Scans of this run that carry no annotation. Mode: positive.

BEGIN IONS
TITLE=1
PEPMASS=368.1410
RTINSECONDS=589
59.9928 13
77.0426 14
79.0573 16
91.0579 100
92.0594 7
103.0558 4
107.0526 28
116.0565 99
117.0584 10
118.0528 6
119.0520 7
135.0470 12
159.1215 5
172.1201 65
173.1216 9
204.0840 9
206.0934 5
END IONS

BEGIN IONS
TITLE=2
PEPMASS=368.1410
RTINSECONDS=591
57.0735 10
59.9939 10
77.0422 8
79.0580 24
80.0552 6
91.0569 89
92.0590 8
107.0546 30
114.8671 4
116.0561 100
117.0617 10
135.0524 6
172.1172 72
204.0934 11
219.1734 6
END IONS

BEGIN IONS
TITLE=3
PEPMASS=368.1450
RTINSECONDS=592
59.9950 4
77.0347 7
77.0419 6
79.0570 8
91.0570 100
92.0576 7
107.0524 8
116.0571 96
119.0481 11
135.0467 12
172.1197 43
176.9657 4
204.0896 5
219.1800 8
324.3299 8
END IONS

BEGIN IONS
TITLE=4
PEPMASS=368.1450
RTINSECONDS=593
77.0399 8
79.0559 15
91.0571 88
95.0518 4
107.0548 11
107.0913 7
116.0556 100
117.0584 8
119.0544 9
128.1499 6
130.0733 4
172.1214 42
193.1082 5
204.0942 8
233.1451 6
END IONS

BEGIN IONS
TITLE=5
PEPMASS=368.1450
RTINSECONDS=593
59.9911 11
77.0420 12
79.0576 11
91.0568 100
92.0592 6
107.0517 6
116.0566 68
118.0511 10
130.0736 5
135.0455 7
172.1183 24
173.1113 16
179.1241 4
204.0880 7
END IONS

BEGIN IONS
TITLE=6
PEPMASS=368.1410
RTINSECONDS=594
57.0739 10
59.9912 11
77.0397 8
79.0561 10
91.0582 100
92.0611 14
93.0714 7
107.0533 12
109.1071 5
116.0563 99
117.0633 7
119.0538 12
119.0916 4
135.0499 10
172.1226 59
173.1246 6
204.0952 12
204.1067 5
204.9718 4
281.0577 4
307.0697 5
324.3238 7
END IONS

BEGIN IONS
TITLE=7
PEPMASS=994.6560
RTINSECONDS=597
86.1002 39
185.1707 25
199.1860 34
201.1292 33
213.1656 28
227.1814 56
229.1230 28
231.1768 16
296.1982 13
296.2298 11
324.2238 67
325.2293 12
328.1937 79
329.1971 12
342.2290 100
343.2283 17
381.2569 10
395.2738 10
423.2856 16
427.2685 23
437.3102 22
441.2846 70
442.2931 16
455.3190 30
457.2617 11
526.3746 12
554.3872 27
671.4533 34
END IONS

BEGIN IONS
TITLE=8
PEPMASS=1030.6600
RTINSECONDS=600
377.2597 1
449.2447 1
467.2562 1
580.3439 2
594.3541 1
643.4528 1
679.4095 1
688.4741 1
693.4241 5
694.4241 1
707.4380 1
714.4873 4
715.4880 1
786.4741 7
787.4727 2
804.4828 2
805.4904 1
917.5701 7
918.5696 2
958.6736 1
1012.6539 1
1030.6569 100
END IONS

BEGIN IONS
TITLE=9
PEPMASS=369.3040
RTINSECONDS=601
57.0741 3
58.8876 3
61.0161 3
79.0578 8
83.0564 3
85.0797 3
91.0570 39
92.0616 11
95.0909 7
105.0783 4
107.0847 4
109.1064 3
120.0714 7
129.0619 5
130.0774 4
135.0471 3
147.1218 3
155.0901 4
165.0913 4
172.1200 5
183.0107 4
187.0837 4
204.0897 7
205.0956 4
324.3251 8
325.2311 7
328.9621 4
369.3054 100
END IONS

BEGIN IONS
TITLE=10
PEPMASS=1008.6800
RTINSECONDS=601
86.0996 63
130.0548 15
185.1698 69
199.1836 35
201.1281 56
213.1651 91
215.1092 15
227.1801 17
229.1229 47
245.1920 34
282.1859 15
324.2119 21
328.1930 94
338.2390 100
342.2065 38
352.2505 14
356.2501 92
357.2525 17
360.2185 15
381.2586 20
395.2722 19
427.2643 55
437.3080 41
441.2785 39
455.3178 47
550.3880 18
568.4081 20
671.4370 31
END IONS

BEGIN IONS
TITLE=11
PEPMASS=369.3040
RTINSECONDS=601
77.0444 17
79.0595 41
81.0720 32
91.0567 100
91.0830 30
95.0893 19
99.0519 19
107.0508 39
108.0535 17
116.0575 78
117.0738 23
120.1012 95
128.0680 19
166.0882 19
167.0989 20
168.0915 19
172.1194 44
173.1012 20
190.0795 35
193.1026 22
218.1046 19
219.0851 19
268.2693 21
269.0077 19
285.0236 18
326.8586 25
329.9755 26
331.0877 20
END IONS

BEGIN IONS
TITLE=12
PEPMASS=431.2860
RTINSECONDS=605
91.0527 1
105.0731 1
106.0826 1
109.1042 1
115.0536 1
121.0285 2
128.0686 1
133.1078 2
138.9935 4
146.0696 1
148.0910 1
149.1352 1
155.0849 2
161.1457 1
165.0955 1
165.9821 1
183.1251 2
187.1544 2
207.1050 1
222.9518 1
224.9611 2
225.0258 1
234.0982 1
234.1392 2
294.8211 1
303.2006 1
326.9570 1
431.2841 100
END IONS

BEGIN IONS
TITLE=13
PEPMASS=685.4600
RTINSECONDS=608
86.0998 100
136.0670 16
154.1622 30
155.0844 13
183.1172 9
185.1269 10
199.1855 98
201.1284 78
213.1645 10
215.1064 28
227.1803 69
228.1879 10
229.1269 12
230.1363 12
245.1877 15
279.1870 10
284.1132 11
296.2020 12
297.2695 9
308.1291 14
311.3010 11
328.1990 14
342.2074 19
396.2697 12
413.2892 11
421.2463 9
545.0615 13
628.4165 13
END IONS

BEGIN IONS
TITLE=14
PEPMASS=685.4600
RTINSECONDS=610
86.0995 72
154.1633 8
155.1187 5
183.1189 9
185.1701 12
199.1846 100
201.1279 34
202.1324 4
213.1595 7
215.1116 8
227.1792 44
229.1265 14
241.2313 6
245.1893 7
282.1876 4
314.2120 4
326.2485 4
328.1947 11
329.1891 4
395.2757 5
396.2548 4
441.2792 10
628.4174 5
END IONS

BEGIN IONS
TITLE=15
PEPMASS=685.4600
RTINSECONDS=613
86.0988 69
154.1604 7
183.1166 20
185.1669 13
199.1853 100
200.1854 16
201.1283 62
213.1638 10
215.1103 10
227.1807 61
228.1821 9
229.1243 24
245.1914 8
253.2262 5
267.2488 5
295.2517 7
296.2000 5
328.1938 23
329.2028 7
342.2126 5
395.2729 9
413.2814 5
441.2767 12
644.1150 4
END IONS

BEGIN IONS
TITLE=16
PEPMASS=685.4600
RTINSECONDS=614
86.0998 76
154.1642 7
183.1172 11
185.1590 5
185.1695 19
187.1140 8
199.1841 100
200.1879 11
201.1302 50
213.1650 8
215.1135 5
227.1836 65
228.1850 5
229.1245 13
245.1941 11
267.2458 7
295.2489 7
296.1971 9
297.1824 6
328.1952 30
413.2693 5
441.2765 9
END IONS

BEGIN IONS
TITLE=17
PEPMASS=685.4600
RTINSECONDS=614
72.0846 7
86.0996 83
154.1635 9
183.1179 20
185.1718 13
199.1857 100
200.1884 14
201.1289 72
213.1636 6
215.1077 17
227.1818 61
228.1876 5
229.1220 20
267.2498 5
296.2015 11
328.1937 16
342.2032 16
343.2114 7
395.2761 7
441.2768 7
442.2754 4
END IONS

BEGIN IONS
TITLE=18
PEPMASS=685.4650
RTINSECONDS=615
72.0841 7
86.0996 56
87.1053 6
138.0991 5
141.1069 7
183.1147 9
185.1688 17
199.1870 100
200.1862 12
201.1271 47
202.1368 5
212.0861 5
213.1637 13
215.1047 9
227.1808 70
228.1829 12
229.1202 15
245.1897 10
267.2470 13
281.2324 5
282.1871 6
295.2405 6
328.1929 18
329.1942 7
342.2108 8
413.2929 7
493.9978 7
END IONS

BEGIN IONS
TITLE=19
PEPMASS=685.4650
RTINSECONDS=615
86.0996 68
87.1054 7
154.1643 10
183.1178 8
185.1691 19
187.1142 7
199.1856 100
200.1900 13
201.1286 53
202.1317 6
213.1699 8
215.1109 6
227.1794 71
228.1830 9
229.1210 11
245.2032 6
253.2369 6
267.2507 14
296.1917 5
328.1960 29
340.2483 5
342.2112 12
441.2744 9
442.2829 4
452.4102 5
509.3369 5
END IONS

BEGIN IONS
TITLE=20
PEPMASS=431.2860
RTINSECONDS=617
91.0582 6
136.0646 2
229.1273 3
287.1683 44
288.1725 4
431.2856 100
END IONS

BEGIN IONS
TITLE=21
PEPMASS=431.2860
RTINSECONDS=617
91.0572 4
136.0660 2
229.1253 5
287.1686 37
288.1710 5
431.2858 100
END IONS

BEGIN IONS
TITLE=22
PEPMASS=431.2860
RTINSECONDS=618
91.0573 3
229.1273 2
287.1694 43
288.1700 6
431.2857 100
END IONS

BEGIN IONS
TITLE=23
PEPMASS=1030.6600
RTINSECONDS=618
377.2608 1
391.2798 1
449.2421 1
463.2548 1
467.2546 1
481.2714 1
580.3426 1
594.3608 2
643.4605 1
679.4219 1
693.4291 3
694.4291 1
707.4437 1
708.4506 1
714.4850 3
715.4872 1
786.4723 7
787.4772 3
804.4811 2
805.4943 1
917.5712 7
918.5712 2
958.6688 1
1030.6578 100
END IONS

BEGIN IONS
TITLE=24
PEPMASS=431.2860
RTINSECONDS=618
91.0579 4
229.1231 2
287.1673 44
288.1746 7
431.2850 100
END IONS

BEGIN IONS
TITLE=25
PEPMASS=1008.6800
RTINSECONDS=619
84.0485 18
86.1000 62
185.1692 50
199.1859 50
201.1286 62
213.1654 65
227.1820 54
229.1254 49
245.1921 39
281.2260 18
296.1997 18
297.1893 19
324.2213 48
328.1946 100
329.1950 20
338.2375 78
342.2031 30
342.2357 75
356.2496 57
395.2729 32
413.2776 20
427.2642 31
437.3081 39
441.2776 46
455.3188 77
459.2930 17
568.4074 35
671.4475 20
END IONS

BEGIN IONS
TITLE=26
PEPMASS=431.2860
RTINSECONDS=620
91.0588 3
229.1222 2
287.1685 45
288.1707 7
431.2863 100
END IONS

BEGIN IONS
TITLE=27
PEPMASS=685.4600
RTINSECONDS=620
72.0838 6
86.1001 90
87.1036 6
133.1103 5
154.1645 6
169.1008 7
183.1169 12
185.1704 8
199.1854 100
200.1892 15
201.1302 52
213.1617 7
215.1044 5
227.1787 55
228.1884 9
229.1074 6
229.1251 16
267.0622 7
268.2610 5
281.2228 5
324.2158 7
328.1948 13
329.1878 5
342.2064 9
395.2686 6
455.3060 7
473.1888 5
527.2260 6
END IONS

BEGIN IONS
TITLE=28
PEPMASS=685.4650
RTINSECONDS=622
72.0838 7
86.0993 77
154.1617 5
155.1227 6
183.1178 7
185.1699 16
199.1855 100
200.1886 13
201.1295 85
213.1663 7
215.1052 13
227.1825 56
228.1857 11
229.1270 13
245.1928 6
253.2359 5
267.2488 10
282.1864 11
295.2474 4
296.2034 9
328.1950 30
329.2076 5
342.2116 18
396.2595 5
441.2694 5
END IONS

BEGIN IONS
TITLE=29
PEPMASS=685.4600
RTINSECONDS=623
72.0842 5
86.0998 56
154.1561 7
154.1691 6
183.1146 15
184.1206 5
185.1686 17
187.1113 4
199.1865 100
200.1858 10
201.1278 42
202.1315 5
213.1650 7
215.1116 7
227.1808 55
228.1800 5
229.1272 15
230.1217 6
245.1940 7
267.2583 9
295.2455 7
328.1959 21
342.2106 8
441.2841 9
END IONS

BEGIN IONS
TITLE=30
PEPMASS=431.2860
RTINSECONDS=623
91.0577 4
93.0385 3
114.0203 3
121.0294 4
144.0249 5
149.0290 36
150.0297 4
172.0551 5
198.0405 4
224.0778 5
229.1255 4
238.0907 7
242.0387 6
245.1189 5
252.0736 4
258.0323 6
260.0384 5
266.0785 6
266.0954 3
267.0907 7
274.0712 8
286.0293 5
287.1677 29
288.0257 3
300.0364 3
300.0520 10
302.0647 15
431.2856 100
END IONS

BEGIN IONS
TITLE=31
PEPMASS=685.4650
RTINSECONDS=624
72.0842 7
86.1003 67
87.1028 5
154.1625 4
169.1026 4
183.1184 11
184.1009 4
185.1689 18
199.1834 100
200.1853 9
201.1289 47
213.1682 5
215.1085 12
227.1807 44
229.1255 15
245.1950 7
267.2516 7
281.2286 5
282.1860 5
296.2057 11
328.1935 24
329.1933 10
342.2151 8
441.2726 7
END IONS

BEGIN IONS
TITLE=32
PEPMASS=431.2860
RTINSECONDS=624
122.0637 4
137.0845 5
149.0277 100
150.0297 11
171.0514 7
238.0956 9
248.0696 6
252.0709 15
258.0419 9
259.0440 5
266.0872 34
267.0943 8
272.0347 5
274.0709 16
276.0650 6
284.0641 8
286.0344 17
287.0347 15
287.1644 26
288.0376 5
290.0957 4
300.0497 24
301.0477 5
302.0539 19
330.0942 5
431.2887 45
END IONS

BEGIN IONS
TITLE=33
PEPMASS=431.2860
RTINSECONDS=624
149.0283 100
198.0399 4
199.0406 5
200.0339 6
224.0739 7
238.0930 19
252.0718 22
257.0705 5
258.0356 7
266.0890 37
267.0929 10
274.0360 9
274.0688 20
275.0682 5
286.0315 21
287.1684 28
288.0266 5
288.1778 5
300.0512 15
301.0568 11
302.0651 18
330.0999 6
431.2871 40
END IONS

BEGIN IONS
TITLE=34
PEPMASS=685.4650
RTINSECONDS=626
86.1000 66
94.0326 5
154.1633 7
167.1256 4
183.1169 10
185.1701 21
187.1093 5
199.1859 100
200.1852 6
201.1301 43
213.1627 14
215.1106 7
227.1812 46
229.1236 17
245.1933 9
246.1982 4
255.1748 5
267.2531 4
282.1832 5
328.1974 20
329.1965 6
342.2073 5
394.3148 5
395.2760 9
639.4456 9
END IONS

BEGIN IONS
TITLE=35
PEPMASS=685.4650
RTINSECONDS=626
86.1001 75
154.1651 6
183.1159 8
185.1686 23
199.1863 100
200.1921 17
201.1287 45
202.1329 6
213.1684 6
215.1131 9
227.1802 74
229.1216 18
245.1872 18
253.2299 7
267.2483 10
314.2079 5
325.1871 4
328.1935 21
342.2000 5
342.2332 5
396.2868 7
END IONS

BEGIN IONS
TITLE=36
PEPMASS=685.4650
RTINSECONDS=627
72.0856 5
86.1003 42
87.1050 4
105.0778 5
138.0938 5
140.1507 5
154.1623 4
155.1206 9
166.0936 5
185.1708 13
186.1711 8
199.1860 100
200.1900 8
201.1290 55
215.1016 7
227.1778 39
228.1850 18
229.1225 12
245.1929 9
253.2312 6
267.2539 15
295.2419 6
296.2029 5
328.1920 20
329.1934 5
342.1966 6
395.2783 5
441.2705 7
END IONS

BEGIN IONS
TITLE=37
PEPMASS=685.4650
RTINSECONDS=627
72.0862 6
86.1009 39
95.0953 5
156.1024 7
184.1216 4
185.1595 5
185.1703 11
187.1146 6
199.1859 100
200.1890 5
201.1282 40
213.1639 4
215.1105 8
227.1800 29
228.1850 14
229.1223 23
230.1308 4
253.2260 7
267.2490 8
268.2568 4
295.2417 7
296.2025 4
326.2442 5
328.1908 13
329.2015 6
342.2104 8
395.2671 4
END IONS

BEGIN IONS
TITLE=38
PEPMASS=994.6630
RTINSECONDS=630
86.0991 32
183.1175 14
185.1706 66
201.1272 37
209.1994 11
213.1650 92
226.2217 17
229.1238 43
231.1759 18
269.1884 18
282.1917 13
285.1501 16
300.2014 12
328.1939 100
338.2406 82
339.2424 19
356.2500 90
381.2629 15
427.2629 61
428.2570 13
437.3116 31
438.3097 14
455.3188 43
456.3236 10
495.3287 11
512.3595 12
568.4110 19
657.4231 10
END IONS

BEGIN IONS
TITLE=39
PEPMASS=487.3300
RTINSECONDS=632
86.0987 6
91.0583 15
105.0697 11
106.0813 13
118.0883 8
131.0813 5
133.0565 7
140.1497 6
149.1348 6
150.0293 16
161.1388 8
171.1282 6
176.1211 6
177.1544 7
216.0943 6
223.9669 9
254.1390 8
254.9644 6
266.9721 11
280.1110 9
293.9904 6
301.9885 5
313.2774 6
321.0023 7
335.0334 15
423.2868 6
445.3386 8
487.3284 100
END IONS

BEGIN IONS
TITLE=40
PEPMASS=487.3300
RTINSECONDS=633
80.0637 5
91.0628 6
93.0722 8
117.0699 5
133.0942 4
135.0793 4
151.0873 4
155.0893 9
168.0639 6
173.1277 5
174.0938 4
189.9584 5
207.1200 5
208.1230 6
209.1379 4
213.0999 6
224.1474 4
282.0390 5
283.1199 4
296.1132 4
334.0223 4
375.2694 4
391.0793 5
400.0969 7
443.3279 16
444.3372 23
477.9756 9
487.3283 100
END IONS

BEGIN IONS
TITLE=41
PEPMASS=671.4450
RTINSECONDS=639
86.0989 79
87.1066 6
119.0876 5
169.1007 9
183.1180 11
185.1677 21
199.1872 100
200.1863 14
201.1301 61
215.1025 17
227.1812 82
228.1885 16
229.1243 30
252.8068 11
284.2745 7
296.1996 7
326.2453 6
328.1873 42
329.1849 9
348.0314 8
366.2101 7
381.2554 5
421.3421 6
423.2662 6
441.2810 13
442.3001 6
481.9902 8
549.3069 9
END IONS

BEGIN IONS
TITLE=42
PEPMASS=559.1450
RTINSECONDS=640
86.0970 2
89.0643 3
97.1038 4
105.0705 3
111.0427 3
133.0912 5
136.0639 4
145.1067 4
151.0203 8
167.0546 2
177.1160 2
185.1686 5
202.1390 2
209.0196 4
209.0407 5
210.0356 3
224.0312 6
252.9792 4
268.9649 3
270.0061 7
277.2263 3
283.0511 4
284.0523 5
342.2683 3
421.2413 7
479.2423 3
491.2364 2
559.1411 100
END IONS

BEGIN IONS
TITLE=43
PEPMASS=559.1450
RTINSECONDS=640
65.0481 2
69.0480 1
84.0527 1
85.1053 2
86.0980 3
89.0616 3
95.0878 3
133.0923 2
184.0762 1
185.1645 1
201.1298 1
202.1373 1
207.0379 2
209.0287 2
209.0461 2
269.1355 4
269.9974 3
283.0455 2
283.0593 1
283.0723 1
283.1898 1
378.2178 1
405.1791 1
429.2781 1
443.3340 2
487.3166 2
535.4700 2
559.1418 100
END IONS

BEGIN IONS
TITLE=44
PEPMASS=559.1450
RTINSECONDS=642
72.0807 2
87.0501 2
89.0625 8
133.1138 2
141.1089 2
154.1705 1
157.1037 3
199.1900 1
221.1304 2
224.1430 4
226.0790 2
233.0905 2
283.0560 4
292.0164 2
321.1129 2
333.2162 1
377.2038 2
444.3180 2
485.3099 2
526.3036 2
550.3386 2
559.1401 100
END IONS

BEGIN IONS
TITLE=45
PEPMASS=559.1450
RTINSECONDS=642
85.1052 3
86.0983 5
87.0452 3
89.0634 4
95.0881 3
99.0453 2
107.0834 3
121.0650 2
123.0843 5
125.0671 2
133.0912 5
199.1523 3
199.1816 5
199.1917 3
211.1029 2
221.1390 4
279.1073 2
283.1750 3
297.1423 2
301.0808 2
331.1815 3
336.1268 3
375.2759 2
377.2220 2
427.1740 2
465.7216 4
488.3132 3
559.1414 100
END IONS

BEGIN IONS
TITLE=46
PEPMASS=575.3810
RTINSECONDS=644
93.0742 3
111.0477 4
113.0634 4
206.8375 3
207.0987 3
307.1825 3
363.1703 4
373.2534 10
374.2567 5
381.2442 8
381.2617 3
389.2539 3
441.3244 10
442.3267 4
443.3291 3
461.3096 31
462.3045 11
462.3305 4
463.3300 4
485.3077 16
486.3136 7
487.3185 3
513.3803 10
514.3854 6
531.3925 33
532.3928 20
557.3652 4
575.3828 100
END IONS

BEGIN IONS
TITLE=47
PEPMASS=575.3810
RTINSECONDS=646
113.0625 7
291.1739 5
373.2515 5
381.2497 6
441.3218 23
442.3248 9
461.3092 59
462.3119 18
485.3109 21
486.3134 7
487.3253 4
513.3742 7
531.3893 15
532.3947 6
575.3814 100
END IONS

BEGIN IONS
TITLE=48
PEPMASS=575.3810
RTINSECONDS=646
113.0629 4
291.1781 4
373.2561 3
381.2490 3
441.3206 18
442.3269 6
443.3268 2
461.3128 52
462.3183 16
485.3115 27
486.3159 6
487.3310 4
513.3849 3
531.3928 11
532.3930 3
575.3832 100
END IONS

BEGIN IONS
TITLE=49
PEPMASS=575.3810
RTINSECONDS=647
113.0608 3
291.1829 4
441.3220 27
442.3267 7
461.3117 62
462.3171 19
463.3229 4
485.3117 33
486.3161 10
531.3940 11
532.3950 5
575.3809 100
END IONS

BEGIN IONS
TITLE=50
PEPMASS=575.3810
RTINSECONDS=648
113.0615 2
291.1785 3
361.2555 3
441.3220 22
442.3272 7
461.3102 46
462.3136 11
463.3235 2
485.3097 36
486.3144 11
513.3831 2
531.3948 6
575.3805 100
END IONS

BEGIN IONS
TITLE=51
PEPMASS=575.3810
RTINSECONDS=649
86.0987 2
113.0617 6
135.0497 2
291.1809 4
361.2541 3
373.2610 2
389.2434 3
441.3220 23
442.3250 7
461.3086 50
462.3100 21
463.3083 2
485.3123 35
486.3154 8
531.3919 10
532.3882 4
558.4413 2
575.3841 100
END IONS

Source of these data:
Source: Bacillus velezensis and Gaeumannomyces graminis
Instrument: Xevo G2 Q-Tof
Preparation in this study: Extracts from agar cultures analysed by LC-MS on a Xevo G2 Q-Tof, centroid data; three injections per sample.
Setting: interaction zone
Treatment: co-culture with G. graminis
Dataset: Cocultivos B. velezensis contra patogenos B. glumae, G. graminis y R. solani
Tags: coculture
